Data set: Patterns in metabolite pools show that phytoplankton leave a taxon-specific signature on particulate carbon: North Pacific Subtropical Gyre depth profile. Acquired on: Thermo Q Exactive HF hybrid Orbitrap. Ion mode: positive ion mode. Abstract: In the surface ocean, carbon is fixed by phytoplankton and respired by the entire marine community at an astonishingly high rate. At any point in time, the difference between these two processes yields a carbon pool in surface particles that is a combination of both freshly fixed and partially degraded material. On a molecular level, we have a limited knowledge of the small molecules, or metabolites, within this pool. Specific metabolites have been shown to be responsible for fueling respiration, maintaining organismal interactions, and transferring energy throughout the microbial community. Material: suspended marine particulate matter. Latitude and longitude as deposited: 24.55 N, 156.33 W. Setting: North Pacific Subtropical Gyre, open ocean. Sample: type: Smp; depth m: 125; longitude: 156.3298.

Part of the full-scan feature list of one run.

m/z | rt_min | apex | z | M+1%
159.030 | 0.03 | 8.1e5 | - | -
114.074 | 0.05 | 9.6e5 | - | -
159.031 | 0.06 | 7.9e5 | 1 | 3
123.079 | 0.07 | 1.3e7 | 1 | 6
124.087 | 0.07 | 9.1e6 | 1 | 7
179.093 | 0.07 | 6.3e6 | 1 | 8
161.082 | 0.07 | 1.8e6 | 1 | 10
107.061 | 0.07 | 1.3e6 | - | -
100.064 | 0.07 | 1.2e6 | - | -
112.051 | 0.07 | 1.1e6 | - | -
113.964 | 0.09 | 1.0e7 | - | -
154.990 | 0.09 | 8.3e6 | - | -
110.020 | 0.09 | 7.0e6 | - | -
182.985 | 0.09 | 4.4e6 | - | -
158.962 | 0.09 | 2.2e6 | - | -
131.974 | 0.09 | 2.1e6 | - | -
199.988 | 0.09 | 1.0e6 | - | -
169.977 | 0.09 | 8.9e5 | - | -
95.050 | 0.09 | 4.8e6 | 1 | 6
118.065 | 0.09 | 4.1e6 | 1 | 7
99.056 | 0.09 | 1.9e6 | 1 | 5
140.082 | 0.09 | 1.5e6 | 1 | 6
126.103 | 0.10 | 2.1e6 | - | -
113.071 | 0.10 | 1.4e6 | - | -
125.082 | 0.10 | 1.4e6 | - | -
128.118 | 0.12 | 8.2e5 | - | -
100.076 | 0.17 | 1.9e6 | 1 | 4
102.092 | 0.17 | 2.2e6 | 1 | 7
136.022 | 0.17 | 8.5e5 | 1 | 9
101.071 | 0.18 | 5.9e6 | 1 | 4
228.069 | 0.18 | 2.5e6 | 1 | 9
126.103 | 0.18 | 2.5e6 | - | -
116.071 | 0.18 | 1.1e6 | 1 | 5
122.072 | 0.18 | 1.1e6 | - | -
109.077 | 0.18 | 1.1e6 | - | -
230.085 | 0.18 | 1.1e6 | - | -
112.087 | 0.18 | 1.1e6 | - | -
97.077 | 0.18 | 8.7e5 | - | -
127.087 | 0.18 | 7.8e5 | - | -
128.118 | 0.19 | 8.3e5 | - | -
128.118 | 0.22 | 8.2e5 | - | -
126.103 | 0.26 | 2.6e6 | - | -
98.072 | 0.26 | 1.6e6 | 1 | 5
128.119 | 0.27 | 1.0e6 | - | -
142.098 | 0.29 | 9.1e5 | - | -
119.082 | 0.33 | 1.1e6 | - | -
114.067 | 0.33 | 8.4e5 | - | -
126.103 | 0.33 | 2.8e6 | - | -
111.092 | 0.33 | 2.2e6 | - | -
104.071 | 0.33 | 9.5e5 | - | -
102.055 | 0.33 | 9.2e5 | - | -
136.062 | 0.33 | 8.1e5 | - | -
163.133 | 0.35 | 6.2e6 | - | -
114.092 | 0.35 | 1.9e6 | - | -
171.149 | 0.35 | 1.3e6 | - | -
131.082 | 0.41 | 4.0e6 | - | -
129.066 | 0.41 | 1.3e6 | - | -
103.087 | 0.49 | 1.3e6 | - | -
147.077 | 0.49 | 9.5e5 | - | -
117.066 | 0.50 | 1.0e6 | - | -
142.049 | 0.57 | 1.0e6 | - | -
267.994 | 0.58 | 1.4e6 | - | -
328.961 | 0.58 | 1.3e6 | - | -
231.517 | 0.58 | 1.1e6 | - | -
265.016 | 0.59 | 1.5e7 | 1 | 21
169.046 | 0.59 | 1.1e7 | 1 | 5
211.004 | 0.59 | 9.8e6 | 2 | 33
146.030 | 0.59 | 6.4e6 | 1 | 12
242.000 | 0.59 | 5.9e6 | 1 | 22
259.464 | 0.59 | 4.4e6 | 2 | 48
212.003 | 0.59 | 3.5e6 | 2 | 26
260.463 | 0.59 | 2.6e6 | 2 | 45
199.496 | 0.59 | 2.5e6 | 2 | 42
327.963 | 0.59 | 2.0e6 | - | -
351.454 | 0.59 | 1.6e6 | - | -
328.463 | 0.59 | 1.5e6 | - | -
311.951 | 0.59 | 1.4e6 | - | -
273.462 | 0.59 | 1.4e6 | 2 | 56
351.955 | 0.59 | 1.3e6 | - | -
387.931 | 0.59 | 1.3e6 | 2 | 72
352.453 | 0.59 | 1.2e6 | - | -
310.951 | 0.59 | 1.2e6 | 3 | 54
388.930 | 0.59 | 1.2e6 | - | -
279.978 | 0.59 | 1.2e6 | 2 | 44
274.460 | 0.59 | 1.1e6 | - | -
197.041 | 0.59 | 1.1e6 | - | -
291.486 | 0.59 | 1.0e6 | - | -
223.989 | 0.59 | 1.0e6 | - | -
105.004 | 0.59 | 9.9e5 | - | -
200.495 | 0.59 | 9.3e5 | - | -
329.462 | 0.59 | 9.2e5 | - | -
192.062 | 0.59 | 2.6e7 | - | -
129.020 | 0.59 | 8.2e6 | 1 | 7
194.060 | 0.59 | 3.7e6 | - | -
316.978 | 0.59 | 3.5e6 | 1 | 23
111.010 | 0.59 | 2.9e6 | - | -
323.091 | 0.59 | 1.6e6 | - | -
311.617 | 0.59 | 1.3e6 | - | -
170.047 | 0.59 | 1.3e6 | - | -
190.491 | 0.59 | 1.2e6 | - | -
198.479 | 0.59 | 1.0e6 | - | -
352.953 | 0.59 | 9.3e5 | - | -
335.951 | 0.59 | 8.2e5 | 2 | 57
281.451 | 0.59 | 8.1e5 | - | -
115.558 | 0.59 | 8.0e5 | - | -
293.962 | 0.59 | 7.4e5 | - | -
123.041 | 0.60 | 5.1e8 | 1 | 4
151.035 | 0.60 | 4.4e8 | 1 | 0
128.020 | 0.60 | 6.9e7 | 1 | 3
124.041 | 0.60 | 6.4e7 | 1 | 5
152.036 | 0.60 | 5.7e7 | 1 | 7
167.013 | 0.60 | 3.1e7 | 1 | 5
110.009 | 0.60 | 3.0e7 | 1 | 3
155.012 | 0.60 | 2.6e7 | 1 | 6
152.039 | 0.60 | 2.2e7 | 1 | 18
125.987 | 0.60 | 1.4e7 | - | -
118.035 | 0.60 | 9.5e6 | 1 | 14
142.506 | 0.60 | 8.6e6 | - | -
143.997 | 0.60 | 5.1e6 | - | -
95.546 | 0.60 | 4.4e6 | - | -
270.972 | 0.60 | 4.3e6 | 1 | 21
114.559 | 0.60 | 3.5e6 | - | -
294.464 | 0.60 | 3.1e6 | 2 | 56
218.993 | 0.60 | 3.0e6 | 2 | 22
143.006 | 0.60 | 1.9e6 | - | -
103.051 | 0.60 | 1.9e6 | - | -
180.574 | 0.60 | 1.8e6 | 2 | 30
295.462 | 0.60 | 1.8e6 | 2 | 33
278.961 | 0.60 | 1.4e6 | - | -
197.006 | 0.60 | 1.4e6 | - | -
436.915 | 0.60 | 1.3e6 | 1 | 40
267.453 | 0.60 | 1.1e6 | - | -
176.027 | 0.60 | 1.1e6 | - | -
130.998 | 0.60 | 1.0e6 | - | -
216.472 | 0.60 | 9.1e5 | - | -
432.936 | 0.60 | 8.1e5 | - | -
413.240 | 0.60 | 8.1e5 | - | -
408.920 | 0.60 | 8.0e5 | - | -
219.991 | 0.60 | 7.7e5 | - | -
395.920 | 0.60 | 7.7e5 | - | -
222.626 | 0.60 | 7.5e5 | - | -
94.046 | 0.60 | 3.0e8 | 1 | 1
164.067 | 0.60 | 1.1e8 | 1 | 5
141.051 | 0.60 | 7.9e7 | 1 | 4
154.014 | 0.60 | 7.8e7 | 2 | 24
174.527 | 0.60 | 5.9e7 | 2 | 24
94.546 | 0.60 | 4.3e7 | - | -
100.025 | 0.60 | 3.8e7 | 1 | 2
180.073 | 0.60 | 2.6e7 | 2 | 12
94.547 | 0.60 | 2.6e7 | - | -
175.526 | 0.60 | 1.9e7 | - | -
202.997 | 0.60 | 1.9e7 | 1 | 3
165.068 | 0.60 | 1.3e7 | 1 | 7
90.527 | 0.60 | 1.2e7 | - | -
133.500 | 0.60 | 5.6e6 | - | -
262.050 | 0.60 | 5.4e6 | 1 | 10
101.026 | 0.60 | 5.3e6 | - | -
195.040 | 0.60 | 4.6e6 | 2 | 26
168.565 | 0.60 | 3.5e6 | - | -
317.467 | 0.60 | 3.0e6 | 2 | 60
296.953 | 0.60 | 2.7e6 | 2 | 61
155.513 | 0.60 | 2.1e6 | - | -
286.950 | 0.60 | 2.1e6 | - | -
297.952 | 0.60 | 1.9e6 | 2 | 41
331.938 | 0.60 | 1.9e6 | 3 | 90
223.986 | 0.60 | 1.7e6 | 2 | 28
176.026 | 0.60 | 1.5e6 | - | -
101.053 | 0.60 | 1.5e6 | - | -
378.434 | 0.60 | 1.3e6 | 2 | 45
315.976 | 0.60 | 1.3e6 | 2 | 55
299.474 | 0.60 | 1.3e6 | - | -
431.936 | 0.60 | 1.2e6 | - | -
140.003 | 0.60 | 1.2e6 | - | -
338.930 | 0.60 | 1.1e6 | 2 | 55
196.039 | 0.60 | 1.1e6 | - | -
176.524 | 0.60 | 1.1e6 | - | -
165.508 | 0.60 | 9.8e5 | - | -
134.082 | 0.60 | 8.2e5 | - | -
356.922 | 0.60 | 8.2e5 | - | -
91.028 | 0.60 | 8.0e5 | - | -
95.543 | 0.60 | 7.9e5 | - | -
105.493 | 0.60 | 7.7e5 | - | -
483.375 | 0.60 | 7.6e5 | 2 | 94
299.443 | 0.60 | 7.5e5 | - | -
359.411 | 0.60 | 7.4e5 | - | -
102.034 | 0.61 | 1.1e8 | - | -
95.044 | 0.61 | 5.1e7 | - | -
162.002 | 0.61 | 4.0e7 | 1 | 1
139.018 | 0.61 | 2.9e7 | 1 | 4
97.992 | 0.61 | 2.5e7 | - | -
182.516 | 0.61 | 2.4e7 | - | -
122.548 | 0.61 | 1.2e7 | - | -
244.024 | 0.61 | 1.1e7 | 1 | 10
142.052 | 0.61 | 1.1e7 | 1 | 7
236.985 | 0.61 | 9.7e6 | 2 | 44
102.536 | 0.61 | 9.7e6 | - | -
242.484 | 0.61 | 6.0e6 | 2 | 30
163.001 | 0.61 | 5.9e6 | - | -
188.062 | 0.61 | 4.8e6 | 2 | 16
234.495 | 0.61 | 4.4e6 | 2 | 49
237.983 | 0.61 | 4.1e6 | 2 | 30
222.987 | 0.61 | 4.0e6 | - | -
181.072 | 0.61 | 3.8e6 | 2 | 18
218.975 | 0.61 | 3.8e6 | - | -
304.942 | 0.61 | 3.6e6 | 2 | 40
177.016 | 0.61 | 3.6e6 | 2 | 23
288.983 | 0.61 | 3.6e6 | 1 | 27
325.456 | 0.61 | 3.4e6 | 2 | 51
183.514 | 0.61 | 3.3e6 | - | -
250.473 | 0.61 | 3.3e6 | 2 | 17
116.002 | 0.61 | 3.1e6 | - | -
193.063 | 0.61 | 3.0e6 | - | -
311.458 | 0.61 | 2.9e6 | 2 | 44
104.031 | 0.61 | 2.6e6 | - | -
257.498 | 0.61 | 2.6e6 | 2 | 38
245.972 | 0.61 | 2.5e6 | - | -
302.453 | 0.61 | 2.5e6 | 2 | 47
326.454 | 0.61 | 2.4e6 | - | -
314.977 | 0.61 | 2.2e6 | - | -
265.487 | 0.61 | 2.1e6 | 2 | 27
159.560 | 0.61 | 2.1e6 | - | -
203.998 | 0.61 | 2.0e6 | - | -
318.465 | 0.61 | 1.9e6 | 2 | 51
208.040 | 0.61 | 1.9e6 | - | -
332.604 | 0.61 | 1.9e6 | 3 | 85
138.028 | 0.61 | 1.9e6 | - | -
235.494 | 0.61 | 1.8e6 | 2 | 31
185.005 | 0.61 | 1.8e6 | - | -
183.016 | 0.61 | 1.7e6 | - | -
233.466 | 0.61 | 1.7e6 | - | -
102.533 | 0.61 | 1.7e6 | - | -
193.065 | 0.61 | 1.7e6 | - | -
386.422 | 0.61 | 1.7e6 | 2 | 40
172.006 | 0.61 | 1.6e6 | - | -
313.947 | 0.61 | 1.5e6 | - | -
315.478 | 0.61 | 1.5e6 | - | -
377.435 | 0.61 | 1.5e6 | 2 | 65
255.009 | 0.61 | 1.5e6 | 2 | 43
333.444 | 0.61 | 1.5e6 | 2 | 37
183.017 | 0.61 | 1.5e6 | - | -
305.940 | 0.61 | 1.5e6 | 2 | 41
162.504 | 0.61 | 1.4e6 | 2 | 35
221.971 | 0.61 | 1.4e6 | - | -
303.469 | 0.61 | 1.3e6 | - | -
305.959 | 0.61 | 1.3e6 | - | -
262.998 | 0.61 | 1.3e6 | 2 | 36
306.459 | 0.61 | 1.2e6 | - | -
178.015 | 0.61 | 1.2e6 | - | -
156.011 | 0.61 | 1.2e6 | - | -
303.451 | 0.61 | 1.2e6 | - | -
258.497 | 0.61 | 1.2e6 | - | -
184.531 | 0.61 | 1.2e6 | - | -
304.468 | 0.61 | 1.1e6 | - | -
322.966 | 0.61 | 1.1e6 | 2 | 60
291.961 | 0.61 | 1.0e6 | 2 | 48
134.001 | 0.61 | 9.9e5 | - | -
164.492 | 0.61 | 9.6e5 | - | -
446.392 | 0.61 | 9.6e5 | 2 | 56
311.999 | 0.61 | 9.5e5 | - | -
303.970 | 0.61 | 9.4e5 | - | -
503.871 | 0.61 | 9.2e5 | 2 | 59
371.426 | 0.61 | 9.1e5 | 2 | 56
359.443 | 0.61 | 9.1e5 | - | -
114.498 | 0.61 | 8.9e5 | - | -
266.486 | 0.61 | 8.8e5 | - | -
491.364 | 0.61 | 8.7e5 | - | -
484.374 | 0.61 | 8.5e5 | 2 | 90
313.929 | 0.61 | 8.2e5 | - | -
103.032 | 0.61 | 7.7e5 | - | -
323.964 | 0.61 | 7.7e5 | - | -
445.393 | 0.61 | 7.6e5 | - | -
292.960 | 0.61 | 7.4e5 | - | -
278.027 | 0.61 | 7.4e5 | - | -
447.914 | 0.61 | 7.4e5 | - | -
437.404 | 0.61 | 7.4e5 | - | -
167.549 | 0.61 | 7.3e5 | - | -
163.019 | 0.61 | 2.7e7 | 2 | 20
150.495 | 0.61 | 9.0e6 | - | -
244.974 | 0.61 | 8.8e6 | 2 | 23
171.008 | 0.61 | 8.7e6 | - | -
169.991 | 0.61 | 5.2e6 | - | -
111.040 | 0.61 | 4.9e6 | - | -
151.511 | 0.61 | 4.8e6 | 2 | 22
141.489 | 0.61 | 4.6e6 | - | -
221.008 | 0.61 | 4.3e6 | 1 | 12
162.503 | 0.61 | 3.7e6 | 2 | 14
159.500 | 0.61 | 3.7e6 | - | -
183.532 | 0.61 | 3.6e6 | - | -
190.505 | 0.61 | 2.4e6 | - | -
243.483 | 0.61 | 2.4e6 | - | -
143.505 | 0.61 | 2.3e6 | - | -
260.002 | 0.61 | 2.3e6 | - | -
230.976 | 0.61 | 2.2e6 | 2 | 23
312.931 | 0.61 | 2.2e6 | 2 | 45
172.024 | 0.61 | 2.1e6 | 2 | 24
223.488 | 0.61 | 2.0e6 | - | -
126.006 | 0.61 | 2.0e6 | - | -
224.460 | 0.61 | 1.9e6 | 2 | 40
225.477 | 0.61 | 1.9e6 | - | -
385.424 | 0.61 | 1.8e6 | 2 | 57
147.992 | 0.61 | 1.7e6 | - | -
252.962 | 0.61 | 1.7e6 | - | -
312.456 | 0.61 | 1.6e6 | 2 | 25
332.955 | 0.61 | 1.3e6 | - | -
134.499 | 0.61 | 1.3e6 | - | -
290.945 | 0.61 | 1.3e6 | 2 | 51
158.483 | 0.61 | 1.2e6 | - | -
337.598 | 0.61 | 1.2e6 | 3 | 93
245.990 | 0.61 | 1.2e6 | - | -
337.264 | 0.61 | 1.2e6 | - | -
319.447 | 0.61 | 1.1e6 | - | -
437.904 | 0.61 | 1.1e6 | 2 | 89
152.510 | 0.61 | 1.0e6 | - | -
151.493 | 0.61 | 1.0e6 | - | -
492.363 | 0.61 | 1.0e6 | 2 | 75
178.997 | 0.61 | 9.8e5 | - | -
445.893 | 0.61 | 9.7e5 | - | -
306.957 | 0.61 | 9.5e5 | - | -
242.978 | 0.61 | 9.3e5 | - | -
367.400 | 0.61 | 9.1e5 | - | -
310.441 | 0.61 | 9.0e5 | - | -
243.501 | 0.61 | 8.9e5 | - | -
211.479 | 0.61 | 8.8e5 | - | -
171.508 | 0.61 | 8.7e5 | - | -
366.926 | 0.61 | 8.6e5 | - | -
184.512 | 0.61 | 8.3e5 | - | -
232.449 | 0.61 | 8.3e5 | - | -
307.431 | 0.61 | 8.2e5 | - | -
238.965 | 0.61 | 8.2e5 | - | -
225.459 | 0.61 | 8.1e5 | - | -
155.514 | 0.61 | 7.9e5 | - | -
176.554 | 0.61 | 7.6e5 | - | -
327.976 | 0.61 | 7.6e5 | - | -
129.981 | 0.61 | 7.5e5 | - | -
368.940 | 0.62 | 1.4e6 | - | -
191.521 | 0.62 | 8.5e5 | - | -
229.958 | 0.63 | 8.1e6 | 1 | 10
245.936 | 0.63 | 3.2e6 | - | -
390.922 | 0.63 | 2.0e6 | - | -
185.115 | 0.63 | 1.5e6 | - | -
236.072 | 0.63 | 1.2e6 | - | -
367.906 | 0.63 | 1.0e6 | - | -
224.979 | 0.63 | 1.0e6 | - | -
510.860 | 0.63 | 7.3e5 | - | -
164.921 | 0.63 | 6.4e6 | - | -
142.939 | 0.63 | 3.0e6 | - | -
330.863 | 0.63 | 2.8e6 | - | -
256.821 | 0.72 | 6.6e6 | - | -
138.907 | 0.72 | 5.2e6 | - | -
254.824 | 0.72 | 5.0e6 | - | -
196.865 | 0.72 | 4.2e6 | - | -
198.862 | 0.72 | 3.9e6 | - | -
324.809 | 0.72 | 3.8e6 | - | -
140.904 | 0.72 | 3.5e6 | - | -
314.780 | 0.72 | 3.2e6 | - | -
258.818 | 0.72 | 3.0e6 | - | -
322.812 | 0.72 | 2.8e6 | - | -
382.767 | 0.72 | 2.7e6 | - | -
316.777 | 0.72 | 2.1e6 | - | -
312.783 | 0.72 | 1.9e6 | - | -
372.738 | 0.72 | 1.9e6 | - | -
384.764 | 0.72 | 1.9e6 | - | -
440.726 | 0.72 | 1.8e6 | - | -
380.770 | 0.72 | 1.8e6 | - | -
302.814 | 0.72 | 1.8e6 | - | -
326.806 | 0.72 | 1.7e6 | - | -
370.802 | 0.72 | 1.6e6 | - | -
360.773 | 0.72 | 1.4e6 | - | -
244.855 | 0.72 | 1.4e6 | - | -
374.735 | 0.72 | 1.4e6 | - | -
442.723 | 0.72 | 1.3e6 | - | -
242.858 | 0.72 | 1.3e6 | - | -
200.859 | 0.72 | 1.3e6 | - | -
428.760 | 0.72 | 1.2e6 | - | -
430.697 | 0.72 | 1.2e6 | - | -
432.694 | 0.72 | 1.2e6 | - | -
300.817 | 0.72 | 1.1e6 | - | -
362.770 | 0.72 | 1.1e6 | - | -
370.741 | 0.72 | 1.0e6 | - | -
304.811 | 0.72 | 9.4e5 | - | -
430.758 | 0.72 | 8.4e5 | - | -
358.776 | 0.72 | 7.7e5 | - | -
184.900 | 0.72 | 7.7e5 | - | -
418.731 | 0.72 | 7.4e5 | - | -
198.965 | 0.72 | 7.3e5 | - | -
156.042 | 0.72 | 2.3e7 | 1 | 5
206.894 | 0.72 | 1.1e7 | - | -
208.891 | 0.72 | 6.7e6 | - | -
264.853 | 0.72 | 5.7e6 | - | -
266.850 | 0.72 | 5.4e6 | - | -
252.887 | 0.72 | 3.5e6 | 1 | 10
334.837 | 0.72 | 3.4e6 | - | -
332.840 | 0.72 | 3.4e6 | - | -
392.796 | 0.72 | 3.1e6 | - | -
390.799 | 0.72 | 2.4e6 | - | -
312.843 | 0.72 | 2.2e6 | - | -
380.830 | 0.72 | 2.1e6 | - | -
378.833 | 0.72 | 1.9e6 | - | -
310.846 | 0.72 | 1.9e6 | - | -
450.755 | 0.72 | 1.8e6 | - | -
